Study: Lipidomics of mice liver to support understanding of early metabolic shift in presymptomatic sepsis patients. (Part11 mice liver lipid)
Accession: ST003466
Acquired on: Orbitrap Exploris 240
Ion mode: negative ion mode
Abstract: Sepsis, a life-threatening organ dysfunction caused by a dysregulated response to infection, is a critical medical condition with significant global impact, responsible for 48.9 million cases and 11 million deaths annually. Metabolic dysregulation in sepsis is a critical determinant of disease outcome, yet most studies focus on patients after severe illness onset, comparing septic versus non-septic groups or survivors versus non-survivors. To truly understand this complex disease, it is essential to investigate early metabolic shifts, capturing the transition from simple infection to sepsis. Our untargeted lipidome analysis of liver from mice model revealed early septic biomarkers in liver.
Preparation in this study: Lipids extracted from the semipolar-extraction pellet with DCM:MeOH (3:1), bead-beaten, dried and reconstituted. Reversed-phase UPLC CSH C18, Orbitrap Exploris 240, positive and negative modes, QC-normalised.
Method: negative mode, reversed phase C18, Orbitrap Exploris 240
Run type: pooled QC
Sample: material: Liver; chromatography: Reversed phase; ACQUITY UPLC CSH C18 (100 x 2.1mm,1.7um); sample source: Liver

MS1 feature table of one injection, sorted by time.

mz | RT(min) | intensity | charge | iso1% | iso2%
249.978 | 13.75 | 1.7e5 | - | - | -
861.183 | 13.76 | 9.2e5 | - | - | -
521.083 | 13.76 | 9.2e5 | 1 | 44 | 26
862.184 | 13.76 | 8.2e5 | 1 | 81 | 35
978.231 | 13.76 | 6.4e5 | 1 | 65 | 59
964.212 | 13.76 | 6.1e5 | - | - | -
1164.208 | 13.76 | 3.8e5 | - | - | -
1337.066 | 13.76 | 3.7e5 | 1 | 78 | 101
1025.263 | 13.76 | 1.7e5 | 1 | 75 | -
1439.188 | 13.76 | 1.6e5 | - | - | -
1156.186 | 13.77 | 8.4e5 | - | - | -
661.110 | 13.77 | 7.2e5 | 1 | 59 | 30
1024.200 | 13.77 | 5.8e5 | - | - | -
1074.169 | 13.77 | 4.4e5 | - | - | -
1181.206 | 13.77 | 4.3e5 | 1 | 63 | -
1191.098 | 13.77 | 4.2e5 | 1 | 104 | -
1174.201 | 13.77 | 3.5e5 | - | - | -
1186.181 | 13.77 | 2.9e5 | - | - | -
835.187 | 13.77 | 2.6e5 | - | - | -
1256.113 | 13.77 | 2.5e5 | 1 | 92 | 45
1027.250 | 13.77 | 1.9e5 | - | - | -
1430.118 | 13.78 | 5.4e5 | - | - | -
1379.221 | 13.78 | 2.8e5 | - | - | -
1188.174 | 13.78 | 2.3e5 | - | - | -
788.075 | 13.78 | 2.2e5 | - | - | -
1040.123 | 13.78 | 2.2e5 | 1 | 89 | 87
1306.208 | 13.78 | 2.1e5 | - | - | -
1351.121 | 13.78 | 1.9e5 | - | - | -
1039.216 | 13.79 | 1.2e6 | 1 | 93 | 89
878.125 | 13.79 | 5.8e5 | 1 | 85 | 45
949.163 | 13.80 | 1.7e6 | 1 | 83 | 84
654.560 | 13.80 | 1.4e6 | - | - | -
681.578 | 13.80 | 7.8e5 | - | - | -
1075.186 | 13.80 | 3.7e5 | 1 | 102 | 109
1204.280 | 13.80 | 2.6e5 | 1 | 82 | -
1203.283 | 13.80 | 2.0e5 | - | - | -
655.563 | 13.82 | 1.0e6 | - | - | -
628.544 | 13.82 | 7.4e5 | 1 | 52 | 35
656.560 | 13.82 | 7.1e5 | 1 | 37 | -
772.586 | 13.82 | 4.6e5 | 1 | 43 | -
1323.107 | 13.82 | 4.0e5 | 1 | 120 | -
1433.117 | 13.82 | 1.9e5 | - | - | -
733.579 | 13.82 | 1.8e5 | - | - | -
677.566 | 13.82 | 1.6e5 | - | - | -
567.088 | 13.83 | 1.2e6 | 1 | 45 | -
1101.255 | 13.83 | 9.2e5 | 1 | 88 | 98
1009.130 | 13.83 | 5.1e5 | 1 | 100 | 107
1245.146 | 13.83 | 1.8e5 | 1 | 110 | 82
339.200 | 13.83 | 1.7e5 | - | - | -
854.672 | 13.84 | 1.8e6 | 1 | 49 | 18
1147.094 | 13.84 | 1.6e6 | 1 | 57 | 45
1145.095 | 13.84 | 1.4e6 | 1 | 102 | -
461.116 | 13.84 | 1.1e6 | 1 | 36 | 20
803.105 | 13.84 | 8.4e5 | 1 | 72 | 70
894.156 | 13.84 | 5.7e5 | - | - | -
859.690 | 13.84 | 5.6e5 | 1 | 52 | 23
893.154 | 13.84 | 5.6e5 | - | - | -
1173.223 | 13.84 | 5.5e5 | - | - | -
1379.108 | 13.84 | 5.3e5 | 1 | 126 | -
922.660 | 13.84 | 5.0e5 | 1 | 57 | -
844.643 | 13.84 | 4.9e5 | - | - | -
1055.047 | 13.84 | 4.8e5 | 1 | 97 | 83
1114.228 | 13.84 | 4.7e5 | - | - | -
507.121 | 13.84 | 4.4e5 | - | - | -
1125.209 | 13.84 | 3.9e5 | 1 | 83 | 87
1194.097 | 13.84 | 3.5e5 | 1 | 57 | -
846.640 | 13.84 | 2.7e5 | - | - | -
896.154 | 13.84 | 2.2e5 | - | - | -
1083.243 | 13.84 | 2.0e5 | - | - | -
509.119 | 13.84 | 1.8e5 | - | - | -
1247.219 | 13.85 | 9.6e5 | 1 | 118 | -
1252.211 | 13.85 | 3.9e5 | 1 | 49 | 32
576.863 | 13.85 | 2.1e5 | - | - | -
997.077 | 13.85 | 1.8e5 | - | - | -
294.953 | 13.85 | 1.6e5 | - | - | -
828.656 | 13.86 | 1.6e6 | 1 | 59 | 20
1267.138 | 13.86 | 5.3e5 | - | - | -
818.628 | 13.86 | 4.5e5 | 1 | 64 | 48
1161.221 | 13.86 | 3.8e5 | - | - | -
896.643 | 13.86 | 3.3e5 | 1 | 61 | -
1472.347 | 13.86 | 3.0e5 | - | - | -
1475.125 | 13.86 | 2.8e5 | 1 | 77 | -
1164.210 | 13.86 | 2.7e5 | - | - | -
1279.297 | 13.86 | 2.7e5 | - | - | -
1263.140 | 13.87 | 9.0e5 | 1 | 118 | -
1303.210 | 13.87 | 4.0e5 | 1 | 72 | 83
1381.219 | 13.87 | 3.9e5 | - | - | -
1431.116 | 13.87 | 3.8e5 | 1 | 68 | -
493.242 | 13.87 | 2.7e5 | - | - | -
1355.192 | 13.87 | 2.6e5 | - | - | -
833.674 | 13.87 | 2.5e5 | - | - | -
299.002 | 13.87 | 2.5e5 | - | - | -
1474.344 | 13.87 | 2.4e5 | - | - | -
1187.177 | 13.87 | 2.3e5 | - | - | -
1413.160 | 13.87 | 2.2e5 | 1 | 90 | 100
238.932 | 13.87 | 1.9e5 | - | - | -
1393.289 | 13.87 | 1.8e5 | - | - | -
707.594 | 13.88 | 8.1e5 | 1 | 48 | -
1427.118 | 13.88 | 4.2e5 | - | - | -
758.591 | 13.88 | 3.7e5 | - | - | -
1185.181 | 13.88 | 3.1e5 | - | - | -
1302.205 | 13.88 | 2.2e5 | - | - | -
680.575 | 13.89 | 1.7e6 | 1 | 66 | 45
1268.137 | 13.89 | 3.3e5 | - | - | -
1181.185 | 13.89 | 3.1e5 | - | - | -
1013.199 | 13.91 | 1.5e6 | 1 | 70 | 32
1011.200 | 13.91 | 1.2e6 | 1 | 75 | -
1322.272 | 13.91 | 1.1e6 | - | - | -
654.559 | 13.91 | 9.5e5 | - | - | -
1327.192 | 13.91 | 7.7e5 | - | - | -
1428.119 | 13.91 | 6.4e5 | 1 | 101 | -
1039.234 | 13.92 | 1.6e6 | 1 | 60 | -
1026.251 | 13.92 | 1.6e6 | 1 | 73 | 53
299.044 | 13.92 | 1.6e6 | - | - | -
1037.235 | 13.92 | 1.5e6 | 1 | 93 | -
1262.287 | 13.92 | 1.4e6 | 1 | 44 | -
1249.499 | 13.92 | 1.3e6 | - | - | -
804.106 | 13.92 | 9.4e5 | 1 | 67 | -
1260.286 | 13.92 | 8.4e5 | 1 | 115 | -
815.179 | 13.92 | 8.2e5 | 1 | 82 | 50
894.157 | 13.92 | 6.0e5 | 1 | 80 | -
913.660 | 13.92 | 5.3e5 | - | - | -
1272.307 | 13.92 | 5.0e5 | - | - | -
440.888 | 13.92 | 4.3e5 | - | - | -
226.966 | 13.92 | 3.4e5 | - | - | -
288.936 | 13.92 | 3.2e5 | - | - | -
1102.257 | 13.93 | 1.4e6 | 1 | 93 | 60
242.943 | 13.93 | 1.2e6 | - | - | -
201.071 | 13.93 | 1.1e6 | - | - | -
1101.256 | 13.93 | 1.0e6 | - | - | -
203.074 | 13.93 | 9.5e5 | - | - | -
1282.290 | 13.93 | 7.0e5 | 1 | 102 | -
304.914 | 13.93 | 6.7e5 | - | - | -
1361.293 | 13.93 | 6.5e5 | 1 | 59 | 71
1029.235 | 13.93 | 4.5e5 | - | - | -
312.082 | 13.93 | 4.5e5 | - | - | -
935.112 | 13.95 | 7.9e5 | 1 | 90 | 92
1328.187 | 13.95 | 7.0e5 | 1 | 70 | -
514.893 | 13.95 | 6.1e5 | - | - | -
1085.207 | 13.95 | 3.2e5 | - | - | -
1268.224 | 13.96 | 1.3e6 | 1 | 64 | -
1323.271 | 13.96 | 6.7e5 | - | - | -
1325.197 | 13.96 | 5.6e5 | 1 | 126 | -
1265.227 | 13.97 | 1.3e6 | 1 | 118 | -
671.099 | 13.97 | 4.5e5 | - | - | -
1240.141 | 13.97 | 3.1e5 | - | - | -
1111.308 | 13.97 | 2.3e5 | - | - | -
1183.268 | 13.98 | 1.3e6 | 1 | 98 | 98
1180.176 | 13.98 | 9.5e5 | 1 | 52 | 23
1207.062 | 13.98 | 3.9e5 | - | - | -
1325.104 | 13.98 | 3.6e5 | - | - | -
1205.068 | 13.98 | 2.7e5 | - | - | -
1379.221 | 13.98 | 2.7e5 | 1 | 120 | 96
644.850 | 13.98 | 1.9e5 | - | - | -
950.164 | 13.99 | 3.7e5 | - | - | -
949.165 | 13.99 | 3.4e5 | - | - | -
1338.191 | 13.99 | 2.1e5 | - | - | -
371.066 | 13.99 | 1.9e5 | - | - | -
1056.047 | 13.99 | 1.7e5 | - | - | -
1303.212 | 14.00 | 3.4e5 | 1 | 76 | 68
1193.156 | 14.00 | 2.5e5 | 1 | 100 | -
1132.135 | 14.00 | 2.1e5 | 1 | 92 | -
1406.127 | 14.00 | 1.9e5 | - | - | -
1195.148 | 14.01 | 3.3e5 | 1 | 68 | 62
995.077 | 14.02 | 6.9e5 | 1 | 94 | 102
666.604 | 14.02 | 3.2e5 | - | - | -
1131.132 | 14.02 | 1.8e5 | - | - | -
1042.224 | 14.02 | 1.8e5 | - | - | -
1246.145 | 14.02 | 1.7e5 | - | - | -
1322.141 | 14.02 | 1.6e5 | - | - | -
1233.261 | 14.03 | 7.8e5 | 1 | 116 | -
1121.237 | 14.03 | 7.6e5 | 1 | 53 | 38
300.902 | 14.03 | 1.9e5 | - | - | -
1319.145 | 14.03 | 1.9e5 | 1 | 122 | -
1041.085 | 14.03 | 1.8e5 | - | - | -
806.104 | 14.03 | 1.7e5 | - | - | -
1125.208 | 14.04 | 9.8e5 | 1 | 102 | 94
1114.229 | 14.04 | 6.0e5 | - | - | -
1144.132 | 14.04 | 3.0e5 | - | - | -
972.191 | 14.04 | 2.9e5 | - | - | -
637.589 | 14.04 | 2.7e5 | - | - | -
811.127 | 14.04 | 2.5e5 | 1 | 70 | -
1215.227 | 14.04 | 2.1e5 | 1 | 87 | 82
1206.262 | 14.05 | 1.7e6 | - | - | -
1208.260 | 14.07 | 1.3e6 | - | - | -
206.973 | 14.09 | 1.2e6 | - | - | -
1302.209 | 14.09 | 1.9e5 | - | - | -
1485.130 | 14.10 | 1.8e5 | - | - | -
1260.182 | 14.10 | 1.8e5 | 1 | 69 | -
710.630 | 14.10 | 1.7e5 | - | - | -
746.592 | 14.10 | 1.6e5 | - | - | -
678.604 | 14.11 | 1.6e6 | 1 | 51 | 15
668.575 | 14.11 | 5.9e5 | - | - | -
1185.178 | 14.11 | 5.0e5 | 1 | 98 | 99
669.579 | 14.11 | 4.2e5 | 1 | 68 | 23
935.111 | 14.11 | 3.9e5 | - | - | -
1280.299 | 14.11 | 3.6e5 | 1 | 51 | -
695.594 | 14.11 | 3.1e5 | - | - | -
1278.301 | 14.11 | 3.0e5 | 1 | 90 | -
1181.204 | 14.11 | 2.8e5 | - | - | -
